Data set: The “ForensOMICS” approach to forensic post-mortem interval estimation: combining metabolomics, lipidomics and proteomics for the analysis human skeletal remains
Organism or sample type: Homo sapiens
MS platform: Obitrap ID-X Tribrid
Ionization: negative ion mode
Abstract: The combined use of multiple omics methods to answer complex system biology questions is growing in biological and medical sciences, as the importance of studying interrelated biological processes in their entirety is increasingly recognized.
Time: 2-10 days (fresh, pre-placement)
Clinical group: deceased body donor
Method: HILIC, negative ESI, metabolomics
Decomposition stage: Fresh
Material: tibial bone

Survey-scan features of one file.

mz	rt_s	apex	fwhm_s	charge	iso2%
847.588	381	6.3e4	22	-	-
440.887	381	5.8e4	59	-	-
727.534	381	2.3e5	6	1	-
781.580	381	2.2e5	6	1	-
761.554	381	1.7e5	7	1	-
974.599	381	1.2e5	5	1	25
673.501	381	1.1e5	9	1	-
670.488	381	1.1e5	10	-	-
486.415	381	8.6e4	6	-	-
749.516	381	7.1e4	5	-	-
649.371	381	5.5e4	40	-	-
508.874	381	5.2e4	57	-	-
975.707	381	4.9e4	12	1	-
796.508	381	4.8e4	6	1	-
896.584	381	4.8e4	3	-	-
814.609	381	4.3e4	18	-	-
696.503	382	1.1e5	5	-	-
933.662	382	5.2e4	35	-	-
1042.586	382	5.1e4	3	1	-
669.484	382	6.7e4	6	-	-
849.605	384	1.6e5	9	1	-
808.599	384	1.4e5	11	-	-
596.487	384	9.4e4	5	1	-
818.513	384	5.3e4	7	1	-
861.603	384	5.0e4	21	-	-
860.594	384	4.6e4	16	-	-
1019.511	384	7.5e4	10	1	-
1013.494	385	1.0e5	10	1	-
873.509	385	7.8e4	9	1	54
929.529	385	5.3e4	7	-	-
807.596	385	2.6e5	11	-	-
766.587	385	1.8e5	11	-	-
837.606	385	1.0e5	10	-	-
797.612	385	1.0e5	14	-	-
1003.704	385	9.9e4	55	-	-
832.538	385	8.5e4	8	-	-
808.522	385	4.5e4	8	-	-
739.534	386	2.5e5	8	1	14
738.539	386	2.5e5	7	-	-
764.553	386	1.6e5	7	1	-
861.542	386	1.1e5	7	1	38
788.574	386	6.6e4	9	-	-
878.661	386	6.5e4	7	-	-
661.400	386	4.5e4	22	-	-
747.821	387	8.0e4	6	-	-
600.373	387	7.4e4	19	-	-
561.393	387	7.1e4	6	1	-
607.492	387	6.0e4	5	-	-
945.507	387	2.2e5	9	1	-
952.527	387	1.2e5	10	1	-
807.521	387	9.1e4	8	-	-
747.326	387	5.9e4	6	3	-
864.625	387	5.1e4	25	-	-
704.581	387	4.3e4	7	-	-
787.571	388	1.1e5	8	-	-
742.809	388	6.1e4	7	-	-
439.352	388	5.5e4	10	-	-
831.523	388	5.1e4	7	-	-
699.503	388	5.1e4	4	-	-
720.548	388	2.1e5	8	1	-
741.818	388	1.5e5	6	-	-
753.376	388	1.5e5	6	-	-
783.595	388	1.0e5	7	1	-
879.526	388	7.8e4	8	-	-
687.499	388	7.0e4	4	-	-
754.389	388	6.1e4	7	-	-
821.574	389	1.3e5	4	1	-
885.543	389	1.0e5	8	1	-
798.615	389	6.2e4	9	-	-
599.327	389	4.7e4	114	-	-
805.522	389	1.9e5	8	1	-
867.514	389	7.7e4	9	1	-
947.513	389	4.6e4	7	-	-
639.445	389	4.2e4	8	-	-
863.621	390	6.9e4	29	-	-
960.682	390	6.7e4	27	-	-
889.494	390	4.3e4	10	1	-
951.524	390	2.0e5	10	-	-
790.588	390	6.5e4	11	-	-
536.197	390	5.3e4	57	-	-
859.627	391	1.8e5	7	1	-
717.529	391	1.6e5	7	1	-
659.511	392	2.2e5	5	1	-
760.555	392	7.0e4	5	-	-
633.508	392	6.2e4	6	1	-
801.585	392	5.6e4	9	1	-
1081.482	392	5.2e4	11	-	-
953.591	392	5.0e4	6	-	-
885.604	392	1.8e5	8	1	-
789.585	392	1.4e5	10	-	-
844.529	392	1.3e5	6	1	16
727.533	392	6.9e4	8	1	-
877.597	392	6.3e4	7	1	-
894.544	392	5.8e4	6	1	-
880.614	393	4.3e4	10	-	-
753.512	393	6.5e4	7	1	-
847.589	393	5.8e4	6	1	-
813.589	393	5.5e4	4	1	-
781.610	393	4.4e4	4	-	-
984.737	394	1.9e5	20	-	-
999.727	394	1.8e5	23	1	-
841.566	394	1.6e5	7	1	-
748.504	394	7.0e4	5	1	-
725.519	394	1.7e5	6	1	-
852.573	394	1.2e5	7	1	-
737.556	394	9.9e4	7	1	-
535.471	394	8.2e4	5	1	-
671.499	395	6.1e4	6	1	-
816.604	395	4.7e4	11	-	-
909.553	395	4.4e4	7	1	-
451.377	396	1.2e5	5	-	-
832.634	396	1.0e5	13	-	-
1026.749	396	9.8e4	13	1	-
911.619	396	9.0e4	6	1	-
755.560	396	7.9e4	9	-	-
903.614	396	7.6e4	7	1	-
985.741	396	6.9e4	17	-	-
815.486	396	4.9e4	5	1	-
773.376	396	4.8e4	10	-	-
972.707	396	4.6e4	5	-	-
759.517	396	4.5e4	7	-	-
864.655	396	6.2e4	6	-	-
724.607	396	5.2e4	7	-	-
613.422	396	4.7e4	6	-	-
754.552	397	1.5e5	8	-	-
775.531	397	1.5e5	8	-	-
1025.746	397	1.3e5	15	-	-
779.529	397	5.3e4	6	1	-
667.514	397	5.2e4	6	-	-
1175.905	397	4.7e4	4	-	-
1015.709	397	4.4e4	3	-	-
633.341	398	6.3e4	21	-	-
640.442	398	5.5e4	6	-	-
873.666	398	5.0e4	6	1	-
878.644	398	4.3e4	27	-	-
751.533	399	1.6e5	6	1	-
773.516	399	1.2e5	6	1	-
863.652	399	7.1e4	6	-	-
669.485	399	5.9e4	9	-	-
750.559	399	4.4e4	6	-	-
767.601	400	2.3e5	11	1	-
877.640	400	6.9e4	26	-	-
924.678	400	6.5e4	11	-	-
696.503	400	6.1e4	7	-	-
653.461	400	5.9e4	6	1	-
1077.739	400	4.4e4	18	-	-
775.949	400	4.8e4	6	2	-
849.566	400	4.4e4	6	-	-
535.384	400	4.3e4	44	-	-
959.679	401	9.1e4	23	-	-
890.676	401	5.4e4	9	-	-
869.533	401	4.7e4	12	-	-
1014.693	401	4.4e4	19	-	-
1051.721	402	5.0e4	17	-	-
829.617	402	1.8e5	6	1	-
938.531	402	1.5e5	6	1	-
877.660	402	4.4e4	4	-	-
801.547	403	2.0e5	11	-	-
861.603	403	1.0e5	9	-	-
811.625	403	9.3e4	9	1	-
923.675	403	9.0e4	11	-	-
792.529	403	7.9e4	6	1	-
932.514	403	7.9e4	6	1	-
1006.519	403	6.8e4	7	1	-
1000.501	403	5.4e4	5	-	-
1035.727	404	6.0e4	16	-	-
908.630	404	5.6e4	5	-	-
796.629	404	4.2e4	9	-	-
1017.681	404	4.7e4	12	-	-
854.521	404	4.5e4	5	1	-
593.488	405	1.8e5	6	1	-
969.749	405	8.3e4	16	-	-
859.586	405	6.7e4	7	1	-
508.471	405	5.7e4	5	-	-
907.645	405	5.4e4	26	-	-
859.628	405	1.7e5	7	1	-
598.503	405	6.3e4	5	-	-
698.583	405	6.2e4	5	1	-
708.612	406	1.5e5	6	1	17
879.655	406	1.1e5	19	-	-
573.473	406	7.2e4	5	-	-
905.628	406	4.8e4	9	1	-
985.694	406	1.2e5	36	-	-
847.587	406	7.7e4	5	-	-
896.560	406	6.9e4	6	1	-
783.560	406	6.0e4	7	-	-
733.438	406	4.3e4	44	-	-
847.628	407	1.3e5	15	1	-
1061.743	407	7.0e4	12	1	-
667.513	408	1.4e5	6	-	-
885.604	408	1.5e5	6	1	-
781.609	408	1.1e5	7	-	-
812.547	408	9.3e4	4	-	-
584.487	408	8.5e4	5	1	-
1049.782	408	4.5e4	11	1	-
1015.509	408	4.3e4	7	-	-
885.553	409	2.4e5	6	1	12
879.536	409	1.2e5	6	1	17
1024.731	409	7.0e4	30	-	-
805.546	409	4.9e4	2	-	-
771.575	409	4.8e4	15	-	-
734.532	409	4.7e4	5	-	-
953.591	409	4.6e4	6	1	-
875.524	409	4.4e4	5	-	-
1021.527	409	4.4e4	6	-	-
739.549	409	1.2e5	5	1	52
947.523	409	7.5e4	6	1	-
689.554	410	1.3e5	6	1	-
911.620	410	8.3e4	6	1	-
653.461	410	6.5e4	5	-	-
935.575	410	5.5e4	5	-	-
668.516	410	4.7e4	6	-	-
807.537	410	4.6e4	4	-	-
905.669	410	1.3e5	9	1	-
953.540	410	8.2e4	6	1	-
996.767	410	4.7e4	9	-	-
941.592	411	1.1e5	5	1	-
799.532	411	6.1e4	5	1	-
674.501	411	4.5e4	6	-	-
841.637	412	7.9e4	9	-	-
863.563	412	9.6e4	6	1	-
648.480	413	2.4e5	5	1	-
619.503	413	1.8e5	6	1	-
757.559	413	9.8e4	13	1	-
805.583	413	9.3e4	8	-	-
903.614	413	8.0e4	6	1	-
739.537	413	7.5e4	5	1	-
827.564	413	7.2e4	8	-	-
681.529	413	2.4e5	6	1	-
899.621	413	1.4e5	6	1	-
983.681	413	5.8e4	9	1	-
714.506	413	5.8e4	7	1	-
967.607	413	5.3e4	3	-	-
761.516	413	5.2e4	5	-	-
795.556	413	5.0e4	6	-	-
842.641	413	4.3e4	8	-	-
1043.697	413	4.2e4	13	-	-
421.279	413	4.2e4	35	-	-
943.684	414	7.0e4	26	1	-
1059.728	414	4.6e4	24	1	-
563.429	415	8.3e4	5	-	-
764.541	415	1.8e5	5	1	-
684.338	415	4.2e4	23	-	-
560.347	416	6.6e4	34	-	-
1033.712	416	6.6e4	19	-	-
1017.218	416	6.0e4	5	1	-
706.597	416	5.2e4	9	1	-
439.282	416	4.9e4	36	-	-
1016.220	416	4.8e4	5	-	-
477.342	416	4.2e4	69	-	-
527.288	416	5.8e4	44	-	-
1015.220	416	4.4e4	4	-	-
907.683	417	9.7e4	11	-	-
924.678	417	6.6e4	9	-	-
766.550	417	6.4e4	5	-	-
1042.239	417	5.7e4	5	1	91
618.351	417	4.9e4	73	-	-
796.628	417	4.6e4	11	-	-
787.531	417	4.6e4	5	-	-
766.588	417	1.2e5	8	-	-
683.544	417	9.7e4	7	-	-
751.549	417	5.2e4	4	-	-
839.620	417	4.9e4	7	-	-
821.573	417	4.3e4	11	1	-
897.553	418	1.6e5	5	1	-
986.698	418	9.0e4	34	-	-
775.533	418	7.6e4	5	-	-
887.660	418	7.2e4	19	1	-
726.385	418	6.7e4	36	1	-
697.408	418	5.4e4	37	1	-
813.547	418	5.0e4	9	-	-
753.548	419	1.6e5	7	-	-
753.586	419	1.2e5	5	1	-
923.675	419	1.1e5	10	-	-
810.568	419	1.0e5	9	1	-
891.535	419	7.1e4	5	1	-
783.571	419	7.1e4	6	1	-
965.540	419	6.6e4	5	1	-
701.552	419	6.2e4	6	1	-
959.523	419	5.4e4	4	-	-
851.621	419	1.8e5	44	-	-
878.668	419	5.0e4	11	-	-
684.547	419	4.2e4	8	-	-
811.627	420	8.1e4	6	1	-
972.710	420	4.9e4	5	-	-
1013.732	420	4.3e4	6	-	-
790.555	420	1.9e5	7	1	12
481.329	420	1.8e5	53	-	-
789.586	420	1.5e5	8	-	-
772.546	420	5.6e4	5	1	-
858.646	420	4.6e4	6	-	-
970.699	420	4.5e4	14	-	-
648.368	421	1.2e5	19	-	-
1017.680	421	8.4e4	10	1	-
606.322	421	6.4e4	35	-	-
559.344	422	1.5e5	35	-	-
857.644	422	4.7e4	8	-	-
809.575	422	1.3e5	7	-	-
869.655	422	7.6e4	13	1	-
452.311	422	5.4e4	16	-	-
730.328	422	4.9e4	14	1	-
681.529	423	1.9e5	5	1	-
875.618	423	1.4e5	7	1	25
905.626	423	7.4e4	10	1	-
1043.697	423	7.1e4	11	-	-
790.590	423	7.1e4	8	-	-
847.588	423	9.1e4	6	1	-
772.374	423	8.1e4	14	-	-
727.534	424	4.2e4	4	-	-
675.388	425	1.0e5	24	1	-
606.508	425	9.9e4	6	-	-
623.498	425	5.8e4	5	-	-
865.668	425	5.0e4	3	-	-
509.350	425	9.8e4	39	-	-
941.591	425	9.1e4	5	1	-
596.479	425	6.7e4	5	-	-
829.617	425	5.6e4	7	-	-
1009.696	425	5.2e4	10	-	-
935.573	425	4.6e4	5	-	-
573.483	426	9.8e4	5	1	-
1011.709	426	9.1e4	16	1	-
438.287	426	6.1e4	11	-	-
970.683	426	6.0e4	5	-	-
411.268	426	4.6e4	13	-	-
546.464	427	1.5e5	5	1	28
421.297	427	1.2e5	9	-	-
868.612	427	9.5e4	6	1	-
861.603	427	9.4e4	16	-	-
810.524	427	6.3e4	8	-	-
534.282	427	6.1e4	10	-	-
904.611	427	5.5e4	8	-	-
852.580	427	5.2e4	6	-	-
431.190	427	5.1e4	8	-	-
1016.739	427	5.0e4	11	-	-
556.492	427	2.0e5	6	1	-
1008.735	427	1.6e5	7	-	-
978.685	427	1.3e5	8	-	-
971.690	427	1.1e5	6	-	-
913.679	427	1.1e5	5	-	-
841.592	427	1.0e5	6	-	-
969.697	427	9.9e4	10	-	-
881.628	427	8.7e4	9	-	-
929.673	427	8.4e4	6	1	-
689.510	427	7.2e4	5	-	-
570.337	427	7.0e4	51	-	-
853.585	427	6.1e4	5	-	-
1021.707	427	5.3e4	9	-	-
839.620	427	5.2e4	6	1	-
737.552	427	5.1e4	5	-	-
826.565	427	4.4e4	9	-	-
880.657	427	4.2e4	29	-	-
379.267	428	2.4e5	12	1	-
931.685	428	2.3e5	6	1	-
909.661	428	2.3e5	11	1	-
544.311	428	2.2e5	11	-	-
455.248	428	2.1e5	6	-	-
1005.718	428	1.9e5	6	-	-
761.516	428	1.8e5	5	1	23
825.606	428	1.8e5	21	1	-
699.539	428	1.8e5	5	1	-
379.277	428	1.8e5	17	-	-
967.687	428	1.7e5	9	-	-
958.705	428	1.6e5	6	-	-
947.676	428	1.6e5	5	1	-
446.904	428	1.5e5	31	-	-
925.652	428	1.5e5	5	1	74
995.699	428	1.4e5	6	1	-
485.271	428	1.4e5	5	1	-
852.624	428	1.4e5	5	1	-
883.640	428	1.4e5	7	-	-
842.596	428	1.3e5	7	1	-
855.609	428	1.2e5	5	1	-
405.302	428	1.2e5	48	1	-
998.711	428	1.2e5	7	-	-
745.560	428	1.1e5	7	-	-
1039.759	428	1.1e5	6	1	-
514.891	428	1.1e5	29	-	-
835.589	428	1.0e5	7	1	-
746.569	428	1.0e5	7	-	-
815.574	428	1.0e5	6	-	-
857.620	428	8.3e4	5	1	-
1013.737	428	8.0e4	6	1	77
977.676	428	8.0e4	4	-	-
1022.712	428	6.7e4	9	-	-
949.588	428	6.3e4	6	1	-
741.549	428	6.2e4	5	-	-
377.243	428	6.0e4	6	-	-
817.576	428	5.7e4	15	-	-
879.607	428	5.4e4	6	-	-
362.939	428	5.4e4	16	-	-
1065.777	428	5.1e4	24	-	-
1044.700	428	4.7e4	13	1	-
859.585	428	4.6e4	5	-	-
716.529	428	4.5e4	4	-	-
955.692	428	2.4e5	6	1	105
899.622	428	2.3e5	5	1	-
907.684	428	2.3e5	5	1	-
999.723	428	2.3e5	6	1	59
865.637	428	2.1e5	5	1	-
812.579	428	1.5e5	5	-	-
